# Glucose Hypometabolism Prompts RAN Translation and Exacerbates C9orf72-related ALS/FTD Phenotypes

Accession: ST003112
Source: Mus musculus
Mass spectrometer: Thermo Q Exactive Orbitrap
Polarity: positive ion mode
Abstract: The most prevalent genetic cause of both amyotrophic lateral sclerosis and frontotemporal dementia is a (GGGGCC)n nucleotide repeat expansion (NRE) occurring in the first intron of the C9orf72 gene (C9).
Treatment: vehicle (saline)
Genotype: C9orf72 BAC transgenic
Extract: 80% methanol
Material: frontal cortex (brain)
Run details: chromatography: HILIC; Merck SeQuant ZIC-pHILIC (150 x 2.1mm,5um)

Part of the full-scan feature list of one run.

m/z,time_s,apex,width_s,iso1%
211.126,368,4.8e4,8,-
129.065,368,4.8e4,57,-
120.065,368,4.7e4,67,-
89.071,368,4.4e4,16,-
200.127,368,4.4e4,11,-
224.113,368,4.1e4,9,-
127.050,368,3.8e4,67,-
193.100,368,3.6e4,8,-
153.102,368,3.1e4,15,-
684.200,368,3.0e4,63,-
243.169,368,2.8e4,19,-
183.112,368,2.8e4,52,-
127.111,368,2.7e4,33,-
168.113,368,2.4e4,26,-
276.179,370,1.9e5,11,17
119.035,370,7.9e4,10,-
286.175,370,5.5e4,16,-
126.102,370,3.6e4,15,-
155.075,370,3.0e4,14,-
122.547,370,3.0e4,9,-
138.029,370,2.5e4,10,-
160.024,371,2.9e5,16,-
164.106,371,2.2e5,21,-
252.144,371,9.4e4,11,-
201.051,371,8.0e4,20,-
231.169,371,7.8e4,14,-
142.086,371,6.2e4,34,-
207.158,371,4.2e4,59,-
185.091,371,4.1e4,15,-
83.057,371,3.4e4,48,-
182.103,371,3.1e4,6,-
259.164,372,1.7e5,10,-
222.035,372,1.6e5,16,-
180.101,372,1.4e5,21,-
155.081,372,1.1e5,88,-
155.117,372,9.4e4,88,-
209.101,372,4.5e4,6,-
173.078,372,4.2e4,14,-
235.013,372,4.0e4,16,-
244.132,372,4.0e4,21,-
143.126,372,3.8e4,26,-
191.163,372,3.5e4,11,-
179.069,372,3.5e4,10,-
146.165,372,3.5e4,41,-
260.160,372,3.4e4,12,-
167.117,372,3.4e4,19,-
393.032,372,3.4e4,14,-
226.128,372,2.9e4,6,-
111.091,372,2.7e4,44,-
392.096,372,2.6e4,16,-
131.089,372,2.4e4,10,-
74.096,373,3.7e5,6,-
296.062,373,1.8e5,14,-
99.055,373,1.5e5,15,-
137.054,373,1.2e5,16,-
208.132,373,1.2e5,33,-
231.083,373,9.6e4,7,-
160.061,373,8.1e4,15,-
219.133,373,7.5e4,24,-
175.998,373,6.9e4,19,-
280.128,373,3.3e4,7,-
151.061,373,2.4e4,15,-
154.072,374,4.0e5,18,-
317.047,374,2.2e5,12,9
196.983,374,1.6e5,16,-
159.034,374,1.2e5,19,-
276.039,374,1.2e5,20,-
159.033,374,9.5e4,14,-
137.028,374,9.0e4,10,-
137.064,374,8.6e4,11,-
165.113,374,6.9e4,42,-
453.085,374,5.4e4,11,-
247.096,374,4.7e4,32,-
447.068,374,4.5e4,9,-
152.081,374,3.9e4,18,-
274.080,374,3.7e4,14,-
333.021,374,3.5e4,7,-
383.133,374,3.0e4,14,-
405.178,374,2.9e4,11,-
73.765,374,2.5e4,9,-
261.562,374,2.5e4,11,-
102.066,376,2.5e5,5,-
127.122,376,2.1e5,10,12
371.051,376,1.5e5,12,-
186.091,376,9.5e4,23,-
137.056,376,9.0e4,14,-
567.142,376,7.7e4,9,-
137.057,376,7.3e4,12,-
370.114,376,5.8e4,12,-
292.056,376,5.5e4,11,-
507.089,376,3.4e4,6,-
360.075,376,2.9e4,7,-
224.038,377,9.0e4,11,-
339.029,377,7.4e4,16,-
355.073,377,4.1e4,10,-
475.067,377,3.3e4,4,-
279.068,377,3.2e4,17,-
223.107,377,3.0e4,18,-
529.070,377,2.8e4,10,-
758.218,377,2.5e4,24,-
134.060,377,2.5e4,38,-
122.096,378,3.7e5,32,9
117.110,378,5.4e4,21,-
178.086,378,4.5e4,14,-
165.102,379,1.9e5,18,-
139.097,379,9.0e4,5,-
211.126,379,3.6e4,9,-
185.107,381,6.7e4,24,-
225.082,382,7.8e4,17,-
250.079,382,4.1e4,12,-
240.133,382,3.5e4,13,-
392.286,382,2.4e4,26,-
218.965,382,2.4e4,7,-
200.034,383,3.7e5,17,6
241.060,383,2.6e5,17,10
184.056,383,1.0e5,17,-
203.062,383,8.3e4,12,-
202.991,383,7.0e4,23,-
219.039,383,7.0e4,13,-
159.007,383,3.3e4,9,-
161.117,383,2.4e4,25,-
112.050,385,1.8e5,22,-
149.107,385,9.7e4,24,-
260.066,385,5.3e4,13,-
286.150,385,4.7e4,19,-
317.016,385,3.2e4,12,-
121.072,386,2.1e5,12,-
228.097,386,8.4e4,18,-
144.097,386,6.4e4,7,-
109.076,386,3.7e4,23,-
244.088,387,3.9e4,13,-
181.039,387,2.5e4,13,-
181.097,387,2.4e4,56,-
241.010,387,2.4e4,14,-
112.039,389,2.7e4,17,-
145.105,390,4.0e5,12,6
230.093,390,5.6e4,23,-
139.097,391,2.6e5,17,8
244.111,391,1.0e5,13,-
174.112,391,5.1e4,13,-
120.102,393,1.0e5,13,-
222.129,393,4.6e4,12,-
173.078,393,2.8e4,13,-
83.063,393,2.7e4,16,-
163.140,393,2.5e4,12,-
199.107,393,2.4e4,16,-
243.169,394,3.9e5,10,13
166.092,394,8.7e4,8,-
270.147,394,7.0e4,9,-
213.122,394,6.4e4,13,-
166.077,394,4.5e4,13,-
334.221,394,3.0e4,9,-
250.104,394,2.8e4,9,-
127.061,394,2.7e4,26,-
186.098,395,1.7e5,12,-
302.124,395,1.6e5,9,-
189.123,395,9.3e4,14,-
149.059,395,7.2e4,14,-
141.102,395,3.9e4,18,-
226.023,395,3.7e4,12,-
245.149,395,3.3e4,8,-
135.055,395,3.1e4,51,-
240.158,395,2.8e4,41,-
142.097,395,2.5e4,12,-
210.049,396,3.0e5,13,12
144.080,396,2.0e5,12,-
401.249,396,1.6e5,10,20
167.083,396,6.4e4,9,-
139.017,396,6.4e4,45,-
215.138,396,4.8e4,17,-
292.052,396,4.5e4,12,-
264.053,396,4.4e4,12,-
196.080,396,4.3e4,9,-
397.109,396,4.2e4,8,-
169.060,396,4.1e4,23,-
137.107,396,3.3e4,65,-
164.070,396,2.9e4,22,-
148.075,396,2.7e4,15,-
107.049,396,2.7e4,12,-
226.047,396,2.6e4,18,-
160.133,396,2.5e4,19,-
289.102,396,2.4e4,8,-
175.118,396,2.4e4,5,-
144.982,398,4.1e5,20,-
176.106,398,2.2e5,27,17
118.065,398,1.8e5,12,-
151.144,398,1.5e5,8,-
190.086,398,1.0e5,12,-
237.086,398,7.6e4,8,-
131.049,398,6.3e4,10,-
212.102,398,5.8e4,8,-
131.118,398,4.5e4,23,-
272.077,398,4.4e4,8,-
286.035,398,4.1e4,13,-
139.123,398,3.8e4,61,-
250.042,398,3.6e4,9,-
79.989,398,3.6e4,13,-
265.176,398,3.3e4,56,-
391.092,398,3.2e4,6,-
198.139,398,2.6e4,17,-
162.008,398,2.4e4,9,-
146.980,399,2.0e5,22,-
222.004,399,1.5e5,32,-
103.054,399,7.5e4,10,-
164.091,399,6.7e4,8,-
161.107,399,5.0e4,12,-
227.138,399,4.5e4,10,-
75.100,399,3.8e4,32,-
305.080,399,3.6e4,8,-
115.123,399,3.0e4,30,-
170.081,399,3.0e4,25,-
134.071,399,2.9e4,9,-
133.076,399,2.8e4,56,-
194.084,399,2.6e4,16,-
100.112,400,7.8e4,32,-
117.102,400,7.4e4,18,-
327.062,400,5.0e4,12,-
262.981,400,4.3e4,22,-
162.129,400,3.3e4,8,-
85.028,401,2.0e5,6,-
185.114,401,5.6e4,29,-
139.086,401,5.5e4,42,-
204.179,401,4.2e4,11,-
216.160,401,3.9e4,8,-
128.953,403,1.6e5,26,-
104.992,403,7.6e4,33,-
174.148,403,7.2e4,19,-
208.990,403,5.3e4,20,-
185.021,403,5.1e4,28,-
157.133,403,4.7e4,31,-
166.054,403,4.4e4,13,-
204.141,404,2.5e5,15,-
204.153,404,1.9e5,10,-
204.099,404,1.5e5,10,-
204.143,404,1.3e5,6,-
152.110,404,2.9e4,8,-
162.112,404,2.4e4,20,-
85.028,405,3.1e5,7,-
407.237,405,1.5e5,6,-
154.086,405,1.2e5,14,-
181.162,405,9.8e4,94,-
102.055,405,8.1e4,60,-
100.111,405,7.3e4,6,-
322.909,405,6.5e4,9,-
226.104,406,3.6e5,13,-
145.049,406,3.3e5,14,-
176.065,406,1.6e5,11,-
132.106,406,1.3e5,12,-
98.060,406,2.9e4,10,-
277.100,408,5.9e4,9,-
255.118,408,5.6e4,10,-
364.150,408,3.2e4,6,-
106.086,409,1.5e5,12,-
268.139,409,8.2e4,9,-
102.091,410,3.0e5,6,-
204.101,410,1.5e5,14,-
133.099,410,1.1e5,10,-
146.018,410,5.6e4,33,-
160.096,411,1.6e5,9,-
166.051,411,8.8e4,11,-
112.075,411,5.8e4,10,-
118.080,413,4.4e5,16,-
88.112,413,1.0e5,17,-
186.112,413,8.1e4,6,-
427.107,413,6.3e4,10,-
156.102,413,4.6e4,7,-
228.232,413,4.5e4,9,-
178.133,414,3.4e5,23,-
102.091,414,3.1e5,11,-
313.051,414,2.5e5,10,-
137.038,414,1.3e5,16,-
118.095,414,1.3e5,13,-
208.153,414,8.2e4,6,-
140.070,414,4.8e4,17,-
143.081,414,2.7e4,5,-
321.201,415,4.0e5,9,14
108.080,415,1.6e5,22,-
581.131,415,1.3e5,20,-
217.118,415,7.6e4,10,-
193.154,415,7.5e4,7,-
224.127,415,6.2e4,9,-
300.120,415,5.4e4,6,-
118.065,415,4.5e4,11,-
329.025,415,3.1e4,7,-
610.181,415,2.5e4,12,-
288.191,416,1.6e5,12,-
198.168,416,6.7e4,7,-
354.077,416,5.4e4,11,-
133.133,418,1.2e5,11,-
156.042,418,9.3e4,8,-
191.048,418,8.6e4,11,-
89.059,418,7.1e4,17,-
201.159,418,5.9e4,13,-
427.076,418,3.2e4,20,-
137.039,419,4.4e5,8,-
218.138,419,2.4e5,12,-
177.136,419,2.2e5,11,-
293.074,419,1.6e5,20,-
140.001,419,1.5e5,41,-
408.147,419,1.5e5,10,-
292.065,419,1.3e5,11,-
257.146,419,7.3e4,6,-
152.056,419,7.0e4,11,-
577.122,419,6.4e4,8,-
370.171,419,6.0e4,10,-
849.211,419,5.8e4,7,-
217.154,419,3.0e4,6,-
137.040,420,4.5e5,15,-
386.165,420,1.7e5,7,-
137.052,420,1.7e5,16,-
137.054,420,9.5e4,15,-
160.061,420,7.7e4,13,-
663.123,420,4.5e4,11,-
503.159,420,2.8e4,11,-
191.164,420,2.6e4,79,-
118.100,421,1.5e5,6,-
118.072,421,1.4e5,10,-
118.097,421,1.1e5,11,-
176.147,421,8.7e4,13,-
182.048,421,5.8e4,11,-
179.137,421,3.3e4,25,-
270.084,422,3.7e5,15,-
154.072,422,1.0e5,13,-
342.176,422,6.4e4,12,-
175.107,422,4.8e4,13,-
110.034,422,2.9e4,16,-
567.135,422,2.8e4,11,-
372.150,424,1.9e5,16,-
502.156,424,1.5e5,16,-
373.060,424,1.2e5,17,-
128.107,424,1.1e5,89,-
184.096,424,9.5e4,9,-
382.145,424,8.3e4,13,-
119.035,424,8.2e4,12,-
480.174,424,7.6e4,12,-
196.096,424,7.5e4,8,-
556.140,424,6.5e4,10,-
208.133,424,5.7e4,16,-
313.094,424,5.1e4,11,-
133.049,424,2.7e4,7,-
137.041,425,3.3e5,7,-
202.107,425,2.0e5,10,-
258.073,425,1.6e5,10,-
461.209,425,8.2e4,9,-
137.035,425,7.4e4,16,-
132.095,425,7.2e4,10,-
265.154,425,6.2e4,14,-
274.143,425,4.2e4,21,-
510.179,426,3.4e5,10,31
175.071,426,2.4e5,11,-
255.144,426,1.0e5,17,-
247.096,426,5.5e4,8,-
110.060,426,5.2e4,82,-
311.126,426,5.2e4,10,-
207.078,426,5.0e4,6,-
145.133,426,4.3e4,18,-
272.095,426,4.2e4,10,-
249.145,426,2.8e4,9,-
400.181,427,3.8e5,10,18
166.107,427,2.1e5,11,-
408.081,427,1.4e5,18,-
126.127,427,1.3e5,161,-
635.135,427,9.4e4,10,-
250.050,427,8.2e4,15,-
439.192,427,6.7e4,11,-
162.148,427,6.7e4,15,-
449.057,427,5.7e4,11,-
395.042,427,5.7e4,10,-
443.150,427,5.7e4,9,-
125.107,427,5.2e4,72,-
309.048,427,3.7e4,17,-
166.054,427,3.2e4,74,-
288.227,429,7.7e4,6,-
278.170,429,7.6e4,9,-
324.090,429,6.4e4,7,-
354.077,429,5.7e4,11,-
329.145,429,5.5e4,14,-
194.084,429,5.1e4,21,-
157.133,429,4.6e4,11,-
251.184,429,3.4e4,73,-
314.145,429,2.6e4,9,-
114.127,430,8.8e4,79,-
102.066,430,8.3e4,25,-
227.138,430,7.3e4,52,-
156.051,430,6.7e4,10,-
401.151,430,5.9e4,7,-
169.097,430,4.7e4,66,-
367.055,430,3.5e4,11,-
161.117,430,3.2e4,63,-
145.049,431,1.7e5,5,-
164.091,431,6.7e4,11,-
90.066,431,5.8e4,9,-
329.024,431,2.8e4,9,-
222.129,431,2.6e4,14,-
758.218,431,2.5e4,18,-
171.027,432,1.7e5,11,-
203.102,432,1.6e5,10,-
225.084,432,6.0e4,11,-
196.080,432,5.6e4,11,-
252.108,432,3.5e4,9,-
